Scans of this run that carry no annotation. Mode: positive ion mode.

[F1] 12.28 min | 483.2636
123.0416=999
483.2574=565
237.1098=547
295.1509=380
137.0574=339
195.0992=305
179.0681=209
193.0840=207
181.0834=196
121.0624=158
251.1250=152
235.1309=149
311.1462=144
253.1042=135
209.0785=134
163.0726=115
177.0888=114
223.0940=108
197.0773=105
353.1949=103
221.1149=86
293.1705=85

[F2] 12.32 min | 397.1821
397.1807=999
209.0785=952
123.0417=567
237.1098=532
193.0833=322
267.1202=282
137.0574=213
207.0986=208
323.1459=122
121.0624=122
177.0878=111
179.0669=105
223.0927=103
181.0826=101
195.0978=93
365.1567=71
211.0935=71
97.0644=71
251.1245=70
339.1393=67
251.0872=64
311.1456=63

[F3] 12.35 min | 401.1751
123.0416=999
137.0571=525
197.0783=358
401.1714=267
211.0942=266
271.1157=205
179.0678=172
253.1038=164
181.0834=127
195.0988=113
121.0624=111
125.0212=100
165.0525=94
237.1088=87
327.1412=78
139.0729=68
97.0648=67
312.2993=59
193.0834=58
253.1408=55
155.0680=51
327.1784=50

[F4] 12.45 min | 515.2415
123.0417=999
137.0573=443
237.1099=358
181.0836=290
175.0349=280
197.0782=267
515.2408=257
179.0675=224
385.1840=136
193.0829=136
121.0622=130
311.1465=128
195.0989=127
211.0943=121
325.1618=112
253.1045=104
251.1249=97
311.0072=88
239.0892=84
295.1162=81
90.9768=80
221.1149=77

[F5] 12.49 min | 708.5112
495.2658=999
551.3285=528
439.2034=519
607.3909=506
663.4532=406
383.1411=255
327.0779=70
200.9518=31

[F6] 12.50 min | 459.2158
123.0416=999
459.2189=480
197.0782=419
137.0572=346
237.1100=344
179.0675=203
255.1208=202
181.0833=186
211.0942=169
385.1831=153
311.1461=152
271.1153=150
251.1252=148
269.1348=112
183.0625=110
193.0838=108
195.0989=107
295.1514=92
329.1556=86
177.0892=72
165.0521=66
123.0800=66

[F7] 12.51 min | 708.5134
495.2665=999
607.3905=641
551.3279=583
439.2034=531
663.4536=515
383.1419=282
327.0784=92
200.9523=85
97.0648=43
626.2879=39
336.9231=35
91.8678=34
261.1768=33

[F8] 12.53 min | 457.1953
123.0416=999
137.0573=542
197.0782=235
121.0623=162
195.0996=157
237.1096=156
179.0682=135
193.0831=134
253.1046=122
295.1523=114
327.1408=112
181.0835=104
267.1207=97
165.0517=97
251.1248=75
211.0939=68
235.1310=67
269.1359=60
209.0777=56
309.1318=54
223.0937=51
369.1880=51

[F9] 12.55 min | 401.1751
123.0417=999
137.0573=474
197.0783=397
401.1700=253
271.1154=238
211.0942=211
179.0677=163
253.1045=121
193.0833=107
125.0211=93
165.0520=91
327.1429=89
181.0836=86
121.0625=83
237.1099=77
195.0992=69
139.0727=53
295.1536=52
253.1417=51
113.0601=51
255.1198=49
151.0730=44

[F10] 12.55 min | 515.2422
123.0416=999
137.0572=381
237.1097=363
197.0777=293
181.0830=212
179.0679=174
175.0344=158
251.1253=151
193.0831=143
253.1049=136
121.0622=112
311.1468=102
195.0997=98
325.1606=93
385.1812=89
209.0784=70
211.0937=68
165.0520=68
235.1307=67
239.1258=62
281.1335=58
139.0737=56

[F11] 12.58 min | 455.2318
123.0417=999
209.0781=663
193.0838=491
267.1205=483
295.1524=353
237.1097=322
137.0576=265
325.1626=260
195.0992=216
251.1255=209
121.0624=201
197.0784=183
181.0839=169
283.1153=160
223.0943=148
235.1312=146
253.1416=144
177.0890=140
211.0930=138
311.1469=134
191.0671=118
179.1048=112

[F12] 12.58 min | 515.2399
123.0416=999
137.0574=431
237.1101=383
197.0788=289
181.0837=245
251.1253=190
193.0836=188
175.0344=185
311.1467=160
253.1047=125
325.1624=122
179.0679=115
195.0991=113
121.0622=91
385.1832=83
211.0942=82
209.0778=73
267.1202=62
253.1414=60
165.0518=57
177.0889=56
367.1720=55

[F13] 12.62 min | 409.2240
409.2218=999
237.1100=806
123.0416=417
179.0680=376
351.1783=251
177.0886=183
179.1037=180
195.0992=177
137.0573=139
223.0947=123
193.0838=119
295.1524=105
221.1157=101
291.1587=100
335.1834=86
205.0452=78
349.1997=76
293.1381=73
251.1266=67
181.0838=66
277.1407=64
209.0786=63

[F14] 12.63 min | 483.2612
123.0417=999
483.2571=613
237.1098=519
295.1512=374
137.0576=321
181.0838=311
195.0992=282
179.0679=196
251.1257=194
235.1302=182
193.0830=178
121.0625=134
223.0934=130
253.1046=125
221.1158=122
163.0733=117
177.0883=116
353.1940=111
409.2189=110
209.0787=108
253.1405=106
179.1049=105

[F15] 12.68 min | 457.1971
123.0416=999
137.0573=732
121.0625=296
197.0781=281
237.1096=196
179.0673=190
181.0838=162
195.0998=147
193.0837=144
327.1414=129
267.1210=122
253.1051=92
251.1243=92
211.0936=89
165.0524=88
235.1306=78
209.0774=77
125.0209=77
295.1502=69
184.9798=64
139.0742=60
269.1367=59

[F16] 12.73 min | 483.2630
123.0417=999
237.1093=504
295.1516=445
195.0993=375
181.0837=350
137.0572=306
179.0680=260
193.0835=253
221.1146=180
251.1252=175
177.0886=174
223.0940=166
121.0624=149
311.1466=140
235.1299=139
209.0784=131
253.1405=127
253.1043=119
163.0726=115
409.2186=97
179.1046=89
197.0778=88

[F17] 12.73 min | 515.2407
123.0416=999
137.0574=394
237.1095=299
181.0836=235
197.0780=223
515.2442=222
175.0344=177
179.0675=171
195.0993=152
311.1465=133
193.0839=122
253.1054=120
325.1616=120
121.0623=114
251.1254=105
385.1839=103
211.0942=88
103.0129=73
267.1190=68
209.0793=67
293.1349=64
295.1154=62

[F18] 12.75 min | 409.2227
409.2222=999
237.1100=854
123.0416=426
179.0680=418
351.1787=255
177.0890=190
137.0572=156
195.0993=152
223.0941=138
193.0835=135
179.1040=133
291.1562=117
335.1800=116
209.0791=112
181.0839=106
205.0456=103
349.2002=100
295.1536=100
251.1270=98
293.1375=97
221.1153=84
123.0805=77

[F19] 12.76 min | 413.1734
123.0416=999
209.0784=831
223.0946=551
413.1684=392
137.0574=315
283.1147=292
251.0880=205
237.1099=168
179.0683=135
121.0625=129
197.0783=121
193.0833=119
265.1039=94
177.0887=92
181.0839=81
325.1635=79
253.1035=78
339.1411=74
225.0742=74
211.0944=73
97.0648=72
267.1195=72

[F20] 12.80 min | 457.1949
123.0417=999
137.0573=652
197.0783=240
121.0623=197
181.0834=193
179.0680=173
193.0835=173
237.1093=160
195.0992=156
327.1408=127
253.1045=122
267.1208=108
295.1511=102
165.0521=87
251.1253=73
235.1312=71
223.0937=63
327.1767=60
207.0986=60
309.1665=60
211.0946=59
125.0205=56

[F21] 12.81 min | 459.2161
123.0416=999
137.0574=464
459.2166=428
197.0783=419
237.1105=358
181.0842=230
211.0946=188
251.1251=183
311.1462=180
255.1198=179
193.0833=166
179.0682=141
385.1832=137
271.1147=130
269.1358=127
195.0997=123
253.1052=82
329.1568=79
165.0532=78
223.0937=72
235.1302=71
183.0629=70

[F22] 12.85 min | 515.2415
123.0416=999
137.0573=509
237.1097=334
197.0780=291
181.0839=271
175.0338=197
195.0989=163
193.0835=161
179.0681=139
253.1047=136
165.0524=111
253.1410=103
211.0934=102
311.1460=101
251.1256=99
385.1832=98
90.9768=97
325.1628=89
121.0623=84
97.0648=83
293.1358=72
209.0795=66

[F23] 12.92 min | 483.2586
123.0416=999
237.1096=745
483.2530=707
295.1504=513
137.0576=322
195.0995=320
181.0836=249
251.1254=231
193.0824=230
121.0624=209
179.0676=181
209.0783=172
223.0938=168
235.1302=163
311.1458=160
353.1940=148
177.0887=134
221.1157=129
253.1034=112
197.0782=110
179.1042=104
253.1411=102

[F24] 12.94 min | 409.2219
409.2218=999
237.1098=876
179.0679=413
123.0415=379
351.1776=260
195.0998=204
193.0835=157
179.1044=155
291.1568=136
177.0885=127
137.0577=125
223.0947=117
295.1511=117
205.0453=107
349.1997=105
181.0842=90
221.1150=85
293.1371=81
235.1318=80
209.0789=79
251.1267=74
279.1570=67

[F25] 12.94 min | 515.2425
123.0416=999
137.0574=522
237.1098=429
515.2388=324
181.0837=262
197.0789=234
175.0341=208
179.0675=185
193.0837=166
195.0986=160
311.1465=151
325.1623=137
253.1046=133
211.0941=129
385.1824=110
251.1254=108
177.0889=88
121.0622=82
271.1165=76
293.1367=73
239.0881=67
255.1205=64

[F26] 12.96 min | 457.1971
123.0416=999
137.0573=625
197.0782=276
121.0623=203
179.0678=178
193.0833=163
181.0833=157
237.1104=141
195.0993=124
267.1203=116
457.1978=116
165.0519=114
253.1050=100
211.0943=99
327.1410=89
251.1257=83
125.0211=75
269.1364=63
209.0788=61
235.1299=60
369.1881=59
295.1515=58

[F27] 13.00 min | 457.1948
123.0416=999
137.0574=617
197.0787=239
121.0624=209
179.0676=178
181.0834=163
193.0838=146
267.1211=133
237.1108=128
253.1054=121
195.0993=113
295.1515=112
327.1410=107
165.0520=107
211.0937=100
457.1980=80
251.1263=78
269.1365=73
209.0783=67
125.0212=64
235.1299=56
177.0883=54

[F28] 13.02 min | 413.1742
123.0417=999
209.0784=772
223.0942=440
413.1699=432
283.1157=332
137.0574=294
179.0676=177
193.0833=174
251.0896=171
237.1096=165
121.0623=154
197.0781=139
265.1045=124
225.0732=122
211.0937=104
181.0836=100
253.1047=95
91.8654=68
339.1417=65
325.1640=65
195.1001=63
123.0804=59

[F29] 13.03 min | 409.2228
409.2227=999
237.1099=916
123.0417=462
179.0682=425
351.1773=315
195.0994=240
177.0886=173
223.0943=134
221.1156=132
137.0577=131
193.0841=131
291.1587=122
205.0460=120
179.1046=108
181.0840=108
335.1841=95
349.2004=92
295.1546=90
235.1314=86
251.1261=80
277.1434=72
293.1357=70

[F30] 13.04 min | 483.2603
123.0416=999
483.2586=762
237.1100=561
295.1518=380
137.0576=349
181.0834=328
195.0987=261
179.0687=241
251.1253=198
235.1311=152
121.0624=148
193.0836=145
311.1461=139
197.0780=126
253.1054=122
177.0885=119
223.0943=111
353.1945=106
221.1151=97
179.1038=96
253.1406=95
151.0731=94

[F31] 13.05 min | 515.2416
123.0417=999
137.0573=494
237.1098=341
197.0791=324
181.0832=216
179.0676=191
175.0340=164
385.1835=140
193.0834=135
195.0995=131
325.1631=115
121.0625=114
311.1465=114
90.9767=104
177.0886=100
251.1254=93
165.0526=83
253.1049=82
211.0941=82
158.9646=66
235.1298=61
239.0913=59

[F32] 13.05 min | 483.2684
123.0416=999
237.1097=596
295.1511=338
181.0835=286
195.0989=274
137.0573=252
193.0831=232
179.0683=188
121.0622=184
251.1248=153
235.1307=148
311.1462=126
197.0784=112
223.0945=110
209.0780=102
239.0892=98
353.1942=97
177.0883=91
253.1415=89
253.1038=85
163.0726=82
221.1152=77

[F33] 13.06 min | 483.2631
123.0417=999
483.2593=747
237.1099=664
295.1508=533
137.0572=351
195.0990=343
181.0838=301
179.0675=275
193.0842=272
121.0625=204
235.1305=177
209.0781=170
223.0938=158
353.1936=145
251.1259=140
221.1144=127
177.0888=117
197.0786=109
311.1478=108
277.1426=102
239.0883=97
351.1772=96

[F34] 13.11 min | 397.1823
209.0784=999
397.1802=908
123.0417=646
237.1097=470
193.0835=315
267.1201=238
207.0996=212
137.0572=195
121.0628=127
179.0684=114
323.1442=107
223.0926=83
181.0827=78
225.0720=70
177.0878=68
191.0670=66
195.0993=59
339.1414=58
211.0929=58
197.0776=56
365.1550=56
165.0520=52

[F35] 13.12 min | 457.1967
123.0417=999
137.0574=679
197.0785=239
121.0622=211
179.0681=206
181.0834=169
195.0989=152
193.0840=140
267.1209=133
253.1049=129
237.1098=128
211.0938=109
457.1977=105
327.1414=93
295.1512=88
125.0209=83
251.1255=80
165.0522=79
369.1892=66
184.9798=59
223.0937=56
209.0782=56

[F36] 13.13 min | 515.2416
123.0417=999
137.0576=396
237.1101=355
197.0788=318
515.2408=269
181.0835=267
175.0337=225
311.1476=220
179.0679=201
195.0995=162
251.1252=118
325.1604=116
385.1822=116
255.1206=113
193.0836=113
121.0621=109
253.1043=108
293.1354=95
211.0939=82
177.0891=70
90.9768=69
295.1511=68

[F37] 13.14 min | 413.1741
123.0416=999
209.0784=763
223.0945=508
413.1683=389
283.1155=296
137.0578=283
179.0677=192
121.0624=153
253.1041=129
237.1095=128
163.0729=120
193.0844=118
181.0834=114
197.0782=107
251.0890=105
339.1409=100
195.0990=91
265.1046=78
267.1201=61
91.8693=60
123.0803=60
225.0737=60

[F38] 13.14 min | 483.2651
123.0416=999
237.1098=671
483.2586=663
295.1517=383
195.0996=297
137.0572=282
181.0834=271
193.0837=206
179.0679=192
235.1299=178
251.1253=169
209.0786=147
223.0939=145
121.0623=140
177.0884=135
197.0782=104
353.1923=101
311.1458=99
293.1371=92
253.1050=89
221.1149=86
253.1413=84

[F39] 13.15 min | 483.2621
123.0416=999
483.2552=773
237.1098=671
295.1524=478
137.0575=412
195.0991=316
181.0840=314
251.1252=211
179.0678=206
177.0883=189
235.1308=184
253.1044=175
209.0782=165
121.0624=165
223.0940=163
221.1143=161
193.0831=159
353.1931=146
311.1465=122
197.0788=121
351.1767=116
163.0734=110

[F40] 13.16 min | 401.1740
123.0417=999
137.0574=548
197.0785=396
401.1703=321
211.0947=241
271.1157=233
179.0681=186
327.1410=138
121.0624=115
253.1045=95
193.0835=88
237.1097=81
165.0522=78
195.0985=69
213.1097=67
181.0838=66
125.0209=64
139.0732=57
239.0877=57
295.1493=47
271.1429=42
183.0622=40

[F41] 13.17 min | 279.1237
279.1204=999
221.1149=309
123.0416=67
191.1046=51
233.1143=31
205.0832=24
191.0683=23
123.0806=22
221.0800=22
177.0880=19
193.0838=14
219.0986=12
115.0753=12
221.1484=11
270.7375=11
136.0737=11
125.0211=11
103.0033=10

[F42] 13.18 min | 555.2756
123.0417=999
555.2727=407
237.1107=360
179.0681=315
137.0573=297
195.0994=296
193.0835=273
181.0838=260
253.1040=207
295.1514=173
293.1356=169
197.0783=158
209.0766=147
235.1306=147
251.1256=145
267.1201=143
277.1407=121
121.0626=101
207.0986=99
351.1795=98
456.1770=95
311.1465=94

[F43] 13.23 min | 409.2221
409.2223=999
237.1098=767
123.0417=421
179.0680=414
351.1785=236
177.0890=182
195.0994=181
291.1576=146
137.0570=145
181.0836=133
349.1966=132
223.0947=130
193.0835=128
179.1041=125
205.0452=107
221.1160=98
251.1261=90
277.1428=84
279.1575=73
295.1534=71
335.1857=71
293.1373=69

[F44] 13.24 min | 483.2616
123.0416=999
483.2571=771
237.1099=739
295.1517=504
195.0987=417
181.0834=400
137.0577=393
179.0679=288
193.0834=251
251.1258=196
121.0625=169
223.0940=157
253.1408=156
235.1309=150
209.0795=133
253.1053=131
353.1921=126
221.1142=124
151.0734=124
165.0526=116
177.0892=114
277.1412=113

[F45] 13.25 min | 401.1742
123.0418=999
137.0574=577
197.0783=478
211.0945=294
271.1155=276
401.1705=269
179.0679=183
121.0624=131
253.1054=123
327.1413=103
139.0730=101
165.0520=100
181.0835=98
193.0839=97
237.1100=95
125.0209=94
195.0995=79
155.0683=55
239.0891=49
97.0647=49
253.1407=46
295.1509=43

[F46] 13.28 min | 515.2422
123.0416=999
137.0573=402
237.1093=345
197.0791=289
515.2474=193
181.0835=191
195.0992=164
175.0342=147
385.1841=136
253.1052=132
193.0834=130
211.0941=123
311.1477=111
179.0679=110
251.1245=92
325.1628=87
121.0623=84
255.1205=82
177.0887=79
226.9520=73
91.8679=71
307.1495=70

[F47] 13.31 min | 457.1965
123.0417=999
137.0573=760
197.0784=273
121.0623=180
193.0842=179
181.0840=151
457.2014=146
179.0675=145
195.0986=140
253.1046=138
237.1096=124
267.1202=116
165.0524=110
295.1523=93
125.0208=89
327.1407=86
251.1252=78
139.0730=69
209.0790=69
269.1357=57
211.0948=54
163.0725=52

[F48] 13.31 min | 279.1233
279.1204=999
221.1151=297
191.1039=54
123.0415=40
205.0831=27
233.1142=26
191.0682=24
219.0988=24
221.0792=23
165.0881=18
261.1100=16
123.0804=14
254.0383=12
153.0524=12
177.0891=12
195.8327=10

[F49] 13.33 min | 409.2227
409.2223=999
237.1101=801
123.0417=417
179.0682=402
351.1791=203
195.0995=183
193.0834=181
223.0941=160
137.0574=143
179.1050=143
177.0885=134
291.1558=121
349.1979=117
181.0842=112
221.1163=93
295.1526=92
335.1839=91
163.0737=72
205.0458=71
235.1310=66
293.1379=63
209.0788=63

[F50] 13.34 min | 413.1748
123.0416=999
209.0783=814
223.0939=399
413.1700=388
283.1157=330
137.0573=281
179.0681=159
251.0889=154
237.1098=143
193.0835=136
121.0623=132
197.0782=128
253.1039=119
325.1628=85
181.0827=78
345.1508=73
267.1203=69
211.0944=66
195.0992=64
125.0213=64
339.1407=62
97.0648=61

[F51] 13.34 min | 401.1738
123.0416=999
137.0573=454
197.0783=337
401.1708=283
211.0947=249
271.1156=231
179.0677=135
237.1107=110
327.1405=104
165.0525=98
181.0833=94
253.1042=92
121.0623=91
139.0730=72
125.0209=64
195.0994=64
193.0832=55
253.1422=50
101.0601=45
179.1055=40
123.0805=40
97.0651=38

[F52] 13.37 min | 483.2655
123.0416=999
237.1098=584
295.1512=411
137.0571=344
181.0835=331
195.0991=309
179.0677=217
193.0844=203
251.1249=197
121.0621=164
311.1460=152
223.0938=144
197.0784=123
209.0791=115
235.1306=115
253.1045=101
311.1821=87
221.1143=87
177.0882=86
409.2195=85
239.0891=85
277.1407=84

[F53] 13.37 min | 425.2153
237.1098=999
425.2109=887
123.0417=809
179.0679=370
295.1516=348
137.0574=343
193.0836=284
195.0995=244
181.0832=210
177.0886=183
235.1305=148
351.1792=136
223.0938=112
253.1036=105
293.1360=96
253.1390=95
277.1391=94
151.0721=92
163.0719=84
197.0778=81
251.1242=77
307.1494=76

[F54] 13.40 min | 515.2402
123.0417=999
237.1099=404
137.0576=390
197.0782=288
181.0836=267
515.2470=195
175.0340=181
195.0992=164
385.1845=156
253.1052=156
193.0834=156
311.1473=156
179.0680=149
177.0894=115
251.1251=96
211.0944=93
209.0789=86
325.1616=85
239.0895=76
223.0940=73
155.0673=73
243.0208=69

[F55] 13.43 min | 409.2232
409.2219=999
237.1098=849
123.0417=365
179.0680=348
195.0991=230
351.1776=223
223.0946=167
179.1045=155
193.0829=144
137.0571=143
177.0889=133
291.1575=123
181.0834=111
349.1989=109
295.1528=94
205.0455=90
251.1264=85
209.0787=82
335.1828=72
277.1418=71
221.1157=71
163.0736=66

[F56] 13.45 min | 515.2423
123.0417=999
137.0573=529
237.1095=390
197.0783=297
515.2383=296
181.0835=285
175.0343=248
193.0835=186
325.1617=181
179.0674=173
195.0990=162
251.1250=145
311.1461=144
385.1824=142
121.0622=134
267.1205=119
253.1042=112
211.0945=97
165.0521=96
177.0892=87
271.1157=87
295.1512=84

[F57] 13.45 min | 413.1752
123.0416=999
209.0785=802
223.0942=493
413.1691=389
283.1147=346
137.0577=341
179.0679=193
197.0784=153
193.0838=146
237.1091=126
195.1001=118
265.1054=116
339.1418=112
251.0881=112
121.0625=111
181.0833=107
253.1055=104
225.0735=91
207.0993=62
125.0212=57
267.1202=54
233.1526=54

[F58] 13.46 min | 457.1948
123.0416=999
137.0573=607
121.0622=258
197.0786=217
193.0838=182
181.0831=151
179.0675=111
195.0992=111
237.1098=110
253.1050=108
165.0522=102
327.1423=96
267.1205=95
295.1510=79
209.0783=76
269.1355=74
235.1307=70
253.1414=61
125.0207=55
211.0945=52
311.1480=49
164.0809=47

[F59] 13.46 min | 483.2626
123.0417=999
483.2580=653
237.1095=552
295.1513=401
195.0991=319
137.0572=278
181.0835=270
179.0683=240
193.0838=208
251.1253=180
253.1041=167
353.1939=149
223.0938=146
235.1308=138
121.0623=129
311.1454=111
209.0785=104
177.0891=103
179.1042=94
267.1198=90
197.0780=88
277.1419=86

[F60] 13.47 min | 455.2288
123.0416=999
455.2248=890
209.0786=471
267.1196=433
193.0835=413
295.1520=306
237.1106=303
137.0573=270
181.0839=240
195.0993=197
121.0624=190
179.0679=189
325.1628=177
223.0936=158
251.1255=151
251.0891=150
235.1308=139
307.1506=117
151.0736=115
165.0521=113
265.1044=110
197.0782=110

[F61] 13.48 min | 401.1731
123.0417=999
137.0574=548
197.0787=418
401.1718=331
271.1153=293
211.0942=255
253.1038=133
121.0624=125
179.0681=122
327.1412=93
165.0523=91
181.0838=88
237.1100=83
193.0836=82
195.0993=71
253.1399=70
125.0210=61
139.0728=52
312.2973=45
311.1432=44
97.0648=42
221.1157=38

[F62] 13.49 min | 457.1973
123.0416=999
137.0573=716
197.0784=361
121.0623=266
181.0835=175
179.0671=168
193.0834=152
253.1037=135
237.1096=133
327.1415=116
195.0992=113
209.0777=107
267.1206=99
211.0936=98
251.1264=97
165.0525=89
163.0733=80
125.0209=77
295.1509=70
269.1353=61
223.0939=53
311.1478=52

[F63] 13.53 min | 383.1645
123.0417=999
137.0573=645
121.0625=369
383.1662=359
253.1048=318
237.1101=304
179.0678=299
181.0836=194
295.1523=184
195.0997=167
193.0827=166
209.0781=133
211.0948=125
197.0782=110
135.0783=110
177.0888=103
235.1309=98
163.0728=97
223.0942=89
164.0807=85
309.1306=84
125.0210=79

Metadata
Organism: Escherichia coli
MS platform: Q Exactive
Preparation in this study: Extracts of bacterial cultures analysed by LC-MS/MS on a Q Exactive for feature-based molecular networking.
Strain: Nissle
Project: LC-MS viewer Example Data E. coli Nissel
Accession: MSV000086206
